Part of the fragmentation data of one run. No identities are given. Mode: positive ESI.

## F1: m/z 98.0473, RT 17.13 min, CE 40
mass:56.0372 | I:100
mass:72.0445 | I:5
mass:98.0474 | I:11

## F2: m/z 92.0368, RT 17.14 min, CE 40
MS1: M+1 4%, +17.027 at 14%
mass:52.0186 | I:100
mass:65.0263 | I:7
mass:66.0340 | I:4
mass:92.0370 | I:5

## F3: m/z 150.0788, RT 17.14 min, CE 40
mass:67.0291 | I:100
mass:68.0326 | I:7

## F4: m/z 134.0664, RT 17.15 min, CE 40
mass:52.0185 | I:4
mass:68.0371 | I:4
mass:84.0319 | I:13
mass:93.0445 | I:100
mass:94.0524 | I:50

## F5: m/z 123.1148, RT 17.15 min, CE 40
mass:82.0525 | I:100

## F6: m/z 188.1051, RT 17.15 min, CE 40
mass:65.0262 | I:100
mass:74.0792 | I:12
mass:146.0709 | I:12
mass:147.0791 | I:28
mass:188.1053 | I:15

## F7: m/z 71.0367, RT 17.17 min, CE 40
mass:55.0182 | I:50
mass:58.4456 | I:7
mass:59.1707 | I:8
mass:63.9497 | I:8
mass:71.0367 | I:100

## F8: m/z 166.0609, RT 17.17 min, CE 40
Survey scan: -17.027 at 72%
mass:125.0820 | I:100

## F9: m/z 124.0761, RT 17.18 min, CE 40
mass:82.0525 | I:100
mass:83.0561 | I:9

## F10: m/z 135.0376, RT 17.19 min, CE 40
mass:68.0370 | I:6
mass:84.0318 | I:12
mass:93.0446 | I:100
mass:94.0526 | I:56

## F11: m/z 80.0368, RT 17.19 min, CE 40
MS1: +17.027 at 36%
mass:52.0186 | I:4
mass:54.0341 | I:100
mass:80.0369 | I:7

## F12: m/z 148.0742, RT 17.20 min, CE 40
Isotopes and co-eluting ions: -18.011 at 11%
mass:67.0291 | I:100

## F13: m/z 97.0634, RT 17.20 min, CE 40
mass:56.0372 | I:100
mass:97.0635 | I:9

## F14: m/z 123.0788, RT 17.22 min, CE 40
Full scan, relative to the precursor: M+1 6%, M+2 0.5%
mass:82.0525 | I:100

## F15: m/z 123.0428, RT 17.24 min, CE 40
mass:82.0525 | I:100

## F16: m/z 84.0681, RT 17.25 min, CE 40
mass:56.0498 | I:8
mass:69.0449 | I:100
mass:84.0684 | I:5

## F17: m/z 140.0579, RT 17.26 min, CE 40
mass:74.9201 | I:15
mass:77.0395 | I:15
mass:81.0210 | I:100
mass:98.0712 | I:29
mass:140.0582 | I:86

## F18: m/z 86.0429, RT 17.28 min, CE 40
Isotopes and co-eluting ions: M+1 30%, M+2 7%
mass:85.0397 | I:100
mass:86.0429 | I:6
mass:86.2833 | I:4

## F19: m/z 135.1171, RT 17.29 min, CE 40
mass:68.0371 | I:10
mass:84.0319 | I:13
mass:93.0446 | I:100
mass:94.0526 | I:47

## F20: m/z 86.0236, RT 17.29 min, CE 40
mass:70.0483 | I:100

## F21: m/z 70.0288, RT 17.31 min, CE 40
mass:55.0182 | I:1
mass:70.0290 | I:100

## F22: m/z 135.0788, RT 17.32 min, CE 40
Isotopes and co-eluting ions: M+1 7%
mass:68.0371 | I:8
mass:84.0319 | I:11
mass:93.0448 | I:100
mass:94.0528 | I:49
mass:135.0791 | I:17

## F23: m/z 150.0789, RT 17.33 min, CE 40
mass:67.0291 | I:100
mass:68.0326 | I:7

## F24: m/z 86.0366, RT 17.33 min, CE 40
mass:58.6130 | I:86
mass:67.8870 | I:100

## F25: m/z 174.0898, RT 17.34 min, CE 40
mass:57.0857 | I:75
mass:69.8845 | I:74
mass:87.9567 | I:75
mass:132.0552 | I:100

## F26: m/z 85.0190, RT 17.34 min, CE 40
mass:69.0449 | I:100
mass:70.0482 | I:6

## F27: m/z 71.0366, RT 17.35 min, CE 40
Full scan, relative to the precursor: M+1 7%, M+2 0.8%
mass:54.0341 | I:2
mass:55.0182 | I:18
mass:71.0367 | I:100

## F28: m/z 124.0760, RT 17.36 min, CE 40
mass:82.0525 | I:100
mass:83.0560 | I:12

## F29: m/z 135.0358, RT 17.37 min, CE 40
mass:68.0370 | I:5
mass:84.0319 | I:12
mass:93.0446 | I:100
mass:94.0525 | I:61

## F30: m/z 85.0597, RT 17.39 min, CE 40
mass:69.0448 | I:100

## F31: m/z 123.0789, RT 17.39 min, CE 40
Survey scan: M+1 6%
mass:82.0524 | I:100

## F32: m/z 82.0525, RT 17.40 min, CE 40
mass:53.9978 | I:4
mass:54.0342 | I:100
mass:55.0376 | I:10

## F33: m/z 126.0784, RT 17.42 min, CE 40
mass:74.3357 | I:100
mass:76.2993 | I:89
mass:80.4941 | I:92
mass:86.0151 | I:91

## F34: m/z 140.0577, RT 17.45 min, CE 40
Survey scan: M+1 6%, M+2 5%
mass:50.2998 | I:12
mass:61.7256 | I:12
mass:63.4044 | I:10
mass:63.6599 | I:12
mass:64.4238 | I:11
mass:81.0211 | I:100
mass:126.4255 | I:11
mass:140.0576 | I:89

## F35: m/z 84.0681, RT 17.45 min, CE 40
mass:56.0499 | I:6
mass:69.0447 | I:100
mass:84.0683 | I:10

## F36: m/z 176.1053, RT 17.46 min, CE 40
mass:56.2071 | I:43
mass:134.0710 | I:52
mass:135.0797 | I:100
mass:142.4604 | I:38
mass:146.1312 | I:40

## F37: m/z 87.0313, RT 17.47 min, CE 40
mass:56.6672 | I:100

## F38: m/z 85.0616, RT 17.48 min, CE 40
mass:50.3988 | I:12
mass:56.2651 | I:12
mass:69.0447 | I:100
mass:70.2193 | I:10
mass:76.8123 | I:12
mass:83.2184 | I:13

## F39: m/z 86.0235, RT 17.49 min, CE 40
mass:85.0396 | I:100
mass:86.0237 | I:3
mass:86.0430 | I:10
mass:86.0603 | I:3

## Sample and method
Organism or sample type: Canis lupus familiaris
Mass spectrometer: Thermo Q Exactive Orbitrap
Run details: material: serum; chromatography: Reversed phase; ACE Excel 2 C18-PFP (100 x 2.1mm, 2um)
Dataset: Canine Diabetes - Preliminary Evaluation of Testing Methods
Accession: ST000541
